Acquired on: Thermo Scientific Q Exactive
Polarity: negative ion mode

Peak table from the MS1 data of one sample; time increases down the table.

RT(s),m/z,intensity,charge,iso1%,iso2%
1041,607.973,1.6e5,-,-,-
1041,411.254,1.2e5,-,-,-
1042,264.008,2.5e5,-,-,-
1042,410.003,2.5e5,-,-,-
1042,390.001,2.4e5,-,-,-
1042,604.957,1.8e5,-,-,-
1042,245.997,1.7e5,-,-,-
1042,764.450,1.5e5,-,-,-
1042,836.977,4.3e5,-,-,-
1042,618.951,4.3e5,-,-,-
1042,635.963,4.1e5,-,-,-
1042,471.985,3.6e5,-,-,-
1042,262.876,2.8e5,-,-,-
1042,346.011,2.8e5,-,-,-
1042,561.975,2.5e5,-,-,-
1042,734.441,2.4e5,-,-,-
1042,742.959,2.3e5,-,-,-
1042,404.998,2.3e5,-,-,-
1042,643.979,2.2e5,-,-,-
1042,693.440,2.2e5,-,-,-
1042,655.959,2.0e5,-,-,-
1042,389.006,2.0e5,-,-,-
1042,101.010,1.9e5,-,-,-
1042,546.962,1.5e5,-,-,-
1042,811.949,1.5e5,-,-,-
1043,659.953,4.4e5,-,-,-
1043,582.980,3.7e5,-,-,-
1043,705.985,3.5e5,-,-,-
1043,344.810,3.2e5,-,-,-
1043,770.949,3.2e5,-,-,-
1043,124.002,3.1e5,-,-,-
1043,647.943,2.5e5,-,-,-
1043,525.468,2.3e5,-,-,-
1043,860.938,2.0e5,-,-,-
1043,708.940,1.7e5,-,-,-
1043,410.721,1.4e5,-,-,-
1043,365.964,1.4e5,-,-,-
1044,553.960,3.3e5,-,-,-
1044,183.013,3.0e5,-,-,-
1044,878.960,1.5e5,-,-,-
1044,686.961,1.5e5,-,-,-
1044,283.961,1.5e5,-,-,-
1044,893.952,1.5e5,-,-,-
1044,771.478,1.4e5,-,-,-
1044,599.958,3.6e5,-,-,-
1044,345.220,2.9e5,-,-,-
1044,263.149,2.6e5,-,-,-
1044,602.977,2.5e5,-,-,-
1044,82.003,2.3e5,-,-,-
1044,248.997,2.3e5,-,-,-
1044,824.961,2.0e5,-,-,-
1044,396.972,1.9e5,-,-,-
1044,328.000,1.9e5,-,-,-
1044,942.940,1.9e5,-,-,-
1044,140.009,1.9e5,-,-,-
1045,730.476,3.0e5,-,-,-
1045,486.006,2.7e5,-,-,-
1045,669.967,2.7e5,-,-,-
1045,665.485,2.7e5,-,-,-
1045,428.014,2.7e5,-,-,-
1045,633.978,2.3e5,-,-,-
1045,764.941,2.1e5,-,-,-
1045,180.041,1.9e5,-,-,-
1045,563.956,1.9e5,-,-,-
1045,505.973,1.8e5,-,-,-
1045,307.998,1.7e5,-,-,-
1045,484.467,1.6e5,-,-,-
1046,811.978,2.6e5,-,-,-
1046,685.976,2.0e5,-,-,-
1046,677.495,1.8e5,-,-,-
1046,534.983,1.7e5,-,-,-
1046,615.953,2.7e5,-,-,-
1046,140.910,1.7e5,-,-,-
1046,711.470,1.5e5,-,-,-
1046,171.102,9.0e4,-,-,-
1047,815.942,4.1e5,-,-,-
1047,700.954,3.3e5,-,-,-
1047,118.969,2.9e5,-,-,-
1047,746.987,2.4e5,-,-,-
1047,566.971,2.1e5,-,-,-
1047,852.951,1.9e5,-,-,-
1047,682.938,1.5e5,-,-,-
1047,136.991,7.2e4,-,-,-
1047,674.980,2.9e5,-,-,-
1047,753.936,1.9e5,-,-,-
1048,781.002,3.2e5,-,-,-
1048,939.447,2.7e5,-,-,-
1048,623.969,2.6e5,-,-,-
1048,962.048,2.5e5,-,-,-
1048,628.965,2.3e5,-,-,-
1048,891.523,2.1e5,-,-,-
1048,648.974,2.1e5,-,-,-
1048,696.961,1.8e5,-,-,-
1048,629.480,1.6e5,-,-,-
1048,541.966,1.6e5,-,-,-
1049,521.969,2.6e5,-,-,-
1049,751.970,2.6e5,-,-,-
1049,658.501,2.4e5,-,-,-
1049,636.019,2.3e5,-,-,-
1049,563.013,3.8e5,-,-,-
1049,717.967,3.5e5,-,-,-
1049,603.972,3.5e5,-,-,-
1049,345.221,3.4e5,-,-,-
1049,689.475,3.2e5,-,-,-
1049,717.018,3.0e5,-,-,-
1049,758.968,3.0e5,-,-,-
1049,730.477,2.9e5,-,-,-
1049,225.027,2.8e5,-,-,-
1049,141.194,2.7e5,-,-,-
1049,741.983,1.8e5,-,-,-
1049,478.974,1.7e5,-,-,-
1049,510.016,1.7e5,-,-,-
1049,779.960,1.5e5,-,-,-
1049,87.045,1.4e5,-,-,-
1049,412.966,8.5e4,-,-,-
1050,554.015,3.5e5,-,-,-
1050,664.983,3.2e5,-,-,-
1050,813.015,3.0e5,-,-,-
1050,722.950,2.6e5,-,-,-
1050,551.975,2.5e5,-,-,-
1050,769.022,2.4e5,-,-,-
1050,660.955,2.4e5,-,-,-
1050,701.456,2.1e5,-,-,-
1050,665.484,9.7e4,-,-,-
1050,876.942,9.3e4,-,-,-
1050,513.488,4.2e5,-,-,-
1050,636.993,4.0e5,-,-,-
1050,968.468,3.1e5,-,-,-
1050,857.444,2.7e5,-,-,-
1050,587.963,2.6e5,-,-,-
1050,886.961,2.6e5,-,-,-
1050,804.954,2.4e5,-,-,-
1050,681.948,2.3e5,-,-,-
1050,985.509,2.2e5,-,-,-
1050,650.013,2.0e5,-,-,-
1050,996.988,1.9e5,-,-,-
1050,180.038,1.6e5,-,-,-
1050,236.065,1.5e5,-,-,-
1050,693.439,1.4e5,-,-,-
1051,142.075,4.2e5,-,-,-
1051,799.969,3.0e5,-,-,-
1051,210.000,2.3e5,-,-,-
1051,480.967,2.0e5,-,-,-
1051,864.960,1.7e5,-,-,-
1051,697.956,1.4e5,-,-,-
1051,265.075,9.8e4,-,-,-
1051,915.486,4.0e5,2,62,-
1051,692.973,3.5e5,-,-,-
1051,756.040,3.0e5,-,-,-
1051,726.976,2.0e5,-,-,-
1051,199.170,9.9e4,-,-,-
1052,768.521,4.4e5,-,-,-
1052,862.505,4.3e5,2,67,-
1052,903.506,4.2e5,-,-,-
1052,950.927,3.5e5,-,-,-
1052,676.965,3.4e5,-,-,-
1052,644.974,3.1e5,-,-,-
1052,979.948,3.0e5,-,-,-
1052,827.923,2.7e5,-,-,-
1052,551.444,2.7e5,-,-,-
1052,582.967,2.6e5,-,-,-
1052,816.443,2.6e5,-,-,-
1052,897.497,2.5e5,-,-,-
1052,592.977,2.4e5,-,-,-
1052,619.020,2.3e5,-,-,-
1052,722.963,2.3e5,-,-,-
1052,734.442,2.0e5,-,-,-
1052,586.480,9.4e4,-,-,-
1052,701.023,8.0e4,-,-,-
1053,566.471,4.5e5,-,-,-
1053,868.925,4.4e5,-,-,-
1053,932.025,3.3e5,2,68,-
1053,669.967,2.7e5,-,-,-
1053,550.618,2.7e5,-,-,-
1053,112.052,2.0e5,-,-,-
1053,711.469,1.8e5,-,-,-
1053,764.454,1.0e5,-,-,-
1053,938.947,4.4e5,-,-,-
1053,562.971,4.2e5,-,-,-
1053,966.958,3.9e5,-,-,-
1053,927.466,3.9e5,2,124,-
1053,856.944,3.7e5,-,-,-
1053,956.488,3.5e5,2,68,-
1053,537.016,3.5e5,-,-,-
1053,636.493,3.2e5,-,-,-
1053,782.956,3.1e5,-,-,-
1053,344.813,3.0e5,-,-,-
1053,493.492,2.9e5,-,-,-
1053,918.979,2.8e5,-,-,-
1053,390.001,2.7e5,-,-,-
1053,283.961,1.7e5,-,-,-
1053,846.944,1.7e5,-,-,-
1053,426.738,1.6e5,-,-,-
1053,640.959,9.8e4,-,-,-
1053,171.027,8.8e4,-,-,-
1054,607.472,4.5e5,-,-,-
1054,648.473,4.3e5,-,-,-
1054,599.455,3.7e5,-,-,-
1054,792.984,3.3e5,-,-,-
1054,973.027,3.2e5,-,-,-
1054,659.979,3.1e5,-,-,-
1054,633.978,3.0e5,-,-,-
1054,330.989,2.6e5,-,-,-
1054,685.975,2.4e5,-,-,-
1054,140.009,2.3e5,-,-,-
1054,340.990,2.2e5,-,-,-
1054,643.979,1.8e5,-,-,-
1054,427.300,1.7e5,-,-,-
1054,642.981,1.6e5,-,-,-
1054,623.982,4.4e5,-,-,-
1054,412.992,4.0e5,-,-,-
1054,717.966,4.0e5,-,-,-
1054,942.998,3.8e5,-,-,-
1054,710.968,3.7e5,-,-,-
1054,714.956,3.6e5,-,-,-
1054,651.937,3.5e5,-,-,-
1054,741.955,3.2e5,-,-,-
1054,796.958,2.8e5,-,-,-
1054,554.040,2.2e5,-,-,-
1054,560.978,1.8e5,-,-,-
1054,546.963,1.8e5,-,-,-
1054,787.989,1.7e5,-,-,-
1055,331.000,3.8e5,-,-,-
1055,717.995,3.1e5,-,-,-
1055,775.443,2.5e5,-,-,-
1055,568.010,2.4e5,-,-,-
1055,804.962,2.4e5,-,-,-
1055,763.951,2.2e5,-,-,-
1055,688.945,2.0e5,-,-,-
1055,860.937,1.9e5,-,-,-
1055,236.065,1.8e5,-,-,-
1055,595.462,1.7e5,-,-,-
1055,696.961,1.5e5,-,-,-
1055,660.454,1.4e5,-,-,-
1055,304.962,1.3e5,-,-,-
1056,696.932,2.5e5,-,-,-
1056,677.466,1.9e5,-,-,-
1056,630.960,3.6e5,-,-,-
1056,224.015,3.3e5,-,-,-
1056,610.935,3.0e5,-,-,-
1056,536.947,2.9e5,-,-,-
1056,345.222,2.9e5,-,-,-
1056,180.041,2.1e5,-,-,-
1056,492.006,1.9e5,-,-,-
1056,422.968,1.7e5,-,-,-
1056,778.935,1.6e5,-,-,-
1056,826.914,1.5e5,-,-,-
1056,756.953,1.4e5,-,-,-
1056,629.465,1.4e5,-,-,-
1056,226.027,1.4e5,-,-,-
1056,942.940,1.3e5,-,-,-
1056,838.956,1.3e5,-,-,-
1056,764.941,1.3e5,-,-,-
1056,180.038,1.2e5,-,-,-
1056,794.966,1.2e5,-,-,-
1056,589.929,1.1e5,-,-,-
1057,493.985,3.3e5,-,-,-
1057,528.932,2.9e5,-,-,-
1057,411.983,2.9e5,-,-,-
1057,712.962,2.7e5,-,-,-
1057,227.005,1.7e5,-,-,-
1057,137.028,1.6e5,-,-,-
1057,568.986,1.3e5,-,-,-
1057,314.969,1.3e5,-,-,-
1057,389.291,1.2e5,-,-,-
1057,113.993,1.1e5,-,-,-
1058,533.985,2.1e5,-,-,-
1058,578.952,1.4e5,-,-,-
1058,569.934,1.4e5,-,-,-
1058,517.955,2.1e5,-,-,-
1058,245.997,1.9e5,-,-,-
1058,662.909,1.6e5,-,-,-
1058,606.998,1.5e5,-,-,-
1058,138.988,1.4e5,-,-,-
1058,329.175,1.1e5,-,-,-
1058,590.941,1.1e5,-,-,-
1058,328.000,9.9e4,-,-,-
1058,280.985,9.4e4,-,-,-
1058,203.033,9.0e4,-,-,-
1059,196.994,4.5e5,-,-,-
1059,342.979,3.8e5,-,-,-
1059,548.956,3.7e5,-,-,-
1059,466.954,3.7e5,-,-,-
1059,131.082,3.5e5,-,-,-
1059,183.013,3.2e5,-,-,-
1059,614.929,2.9e5,-,-,-
1059,412.967,2.5e5,-,-,-
1059,532.925,2.3e5,-,-,-
1059,329.980,2.2e5,-,-,-
1059,580.906,2.0e5,-,-,-
1059,646.877,1.9e5,-,-,-
1059,495.946,1.8e5,1,45,-
1059,454.945,1.7e5,-,-,-
1059,638.890,1.6e5,-,-,-
1059,487.931,1.6e5,-,-,-
1059,388.922,1.4e5,-,-,-
1059,572.918,1.4e5,-,-,-
1059,728.880,1.2e5,-,-,-
1059,328.795,1.0e5,-,-,-
1059,674.951,1.0e5,-,-,-
1059,509.967,9.9e4,-,-,-
1059,446.930,9.4e4,-,-,-
1059,428.959,7.8e4,-,-,-
1059,447.967,7.3e4,-,-,-
1059,140.982,6.9e4,-,-,-
1059,101.981,4.1e5,-,-,-
1059,458.910,3.6e5,-,-,-
1059,196.983,3.1e5,-,-,-
1059,180.932,2.7e5,-,-,-
1059,450.922,2.5e5,-,-,-
1059,232.925,2.0e5,-,-,-
1059,518.931,1.9e5,-,-,-
1059,380.935,1.9e5,-,-,-
1059,354.925,1.9e5,-,-,-
1059,232.979,1.8e5,-,-,-
1059,564.874,1.6e5,-,-,-
1059,173.957,1.6e5,-,-,-
1059,369.972,1.5e5,-,-,-
1059,600.933,1.5e5,-,-,-
1059,470.925,1.4e5,-,-,-
1059,451.975,1.4e5,-,-,-
1059,262.877,1.4e5,-,-,-
1059,96.977,1.4e5,-,-,-
1059,575.988,1.3e5,-,-,-
1059,365.964,1.3e5,-,-,-
1059,271.946,1.2e5,-,-,-
1059,492.907,1.2e5,-,-,-
1059,410.904,9.8e4,-,-,-
1059,299.006,9.3e4,-,-,-
1059,574.910,8.7e4,-,-,-
1059,435.944,8.7e4,-,-,-
1059,443.996,8.7e4,-,-,-
1059,426.935,8.6e4,-,-,-
1059,533.977,8.5e4,-,-,-
1059,264.953,8.2e4,-,-,-
1059,588.835,6.5e4,-,-,-
1059,353.941,6.4e4,-,-,-
1060,144.975,3.9e5,-,-,-
1060,436.928,2.7e5,-,-,-
1060,330.964,1.9e5,-,-,-
1060,498.902,1.2e5,-,-,-
1060,490.915,1.1e5,-,-,-
1060,556.887,9.4e4,-,-,-
1060,178.980,8.1e4,-,-,-
1060,510.943,8.0e4,-,-,-
1060,542.892,7.4e4,-,-,-
1060,158.970,6.0e4,-,-,-
1060,365.031,6.0e4,-,-,-
1060,280.969,1.2e5,-,-,-
1060,482.871,1.2e5,-,-,-
1060,232.965,1.0e5,-,-,-
1060,494.886,5.8e4,-,-,-
1061,400.868,1.8e5,-,-,-
1061,158.939,1.3e5,-,-,-
1061,177.983,9.7e4,-,-,-
1061,242.965,9.4e4,-,-,-
1061,261.979,9.2e4,-,-,-
1061,347.885,9.0e4,-,-,-
1061,346.911,8.9e4,-,-,-
1061,236.953,8.4e4,-,-,-
1061,180.977,6.8e4,-,-,-
1061,276.950,6.2e4,-,-,-
1061,402.916,5.6e4,-,-,-
1061,460.889,5.2e4,-,-,-
1062,334.896,4.3e5,-,-,-
1062,240.947,4.0e5,-,-,-
1062,220.945,3.9e5,-,-,-
1062,99.038,2.7e5,-,-,-
1062,298.932,2.4e5,-,-,-
1062,286.916,2.3e5,-,-,-
1062,306.919,2.2e5,-,-,-
1062,416.899,1.9e5,-,-,-
1062,206.950,1.8e5,-,-,-
1062,353.949,1.7e5,-,-,-
1062,248.960,1.5e5,-,-,-
1062,326.909,1.2e5,-,-,-
1062,506.832,8.5e4,-,-,-
1062,356.904,8.3e4,-,-,-
1062,438.907,7.7e4,-,-,-
1062,328.901,7.2e4,-,-,-
1062,140.983,6.4e4,-,-,-
1062,144.045,5.9e4,-,-,-
1062,474.883,5.7e4,-,-,-
1062,287.129,5.4e4,-,-,-
1062,272.947,5.0e4,-,-,-
1062,322.950,5.0e4,-,-,-
1062,159.102,4.9e4,-,-,-
1062,268.924,4.2e5,-,-,-
1062,141.072,1.9e5,-,-,-
1062,164.978,9.5e4,-,-,-
1062,320.914,8.2e4,-,-,-
1062,312.914,7.7e4,-,-,-
1062,412.883,6.3e4,-,-,-
1062,137.996,4.2e4,-,-,-
1063,140.965,1.3e5,-,-,-
1063,140.993,1.3e5,-,-,-
1063,80.012,7.6e4,-,-,-
1063,155.065,6.7e4,-,-,-
1063,140.799,5.6e4,-,-,-
1063,612.796,5.0e4,-,-,-
